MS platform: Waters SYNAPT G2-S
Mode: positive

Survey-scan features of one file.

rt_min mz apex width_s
10.15 453.167 2.6e4 5
10.15 1162.203 1.8e4 7
10.15 415.211 1.6e4 5
10.17 1116.666 3.5e4 12
10.17 540.290 1.3e4 5
10.19 474.250 4.0e4 5
10.19 925.510 3.4e4 8
10.19 496.264 3.0e4 4
10.19 518.277 2.1e4 6
10.19 969.538 2.1e4 3
10.20 881.488 5.3e4 4
10.20 837.460 4.8e4 4
10.20 452.238 3.9e4 5
10.20 430.225 2.6e4 4
10.20 793.434 2.0e4 4
10.20 749.407 1.2e4 7
10.24 1195.680 3.0e4 6
10.31 337.235 1.8e4 6
10.32 293.208 1.1e4 6
10.36 437.193 8.2e4 7
10.38 453.167 9.4e3 7
10.39 468.308 6.3e4 4
10.39 490.290 4.9e4 4
10.39 1182.760 1.5e4 6
10.39 337.104 1.1e4 4
10.43 1113.504 1.8e4 11
10.44 542.323 2.4e4 5
10.44 564.306 2.0e4 5
10.51 402.357 1.0e4 4
10.52 139.988 1.4e4 4
10.56 1193.029 2.6e4 7
10.58 1193.476 1.2e5 8
10.59 494.323 1.7e5 6
10.59 516.305 1.2e5 6
10.59 1098.670 1.5e4 9
10.61 241.177 2.7e4 4
10.71 544.338 4.9e4 4
10.71 542.321 4.3e4 4
10.71 566.321 3.8e4 4
10.76 482.323 6.4e4 4
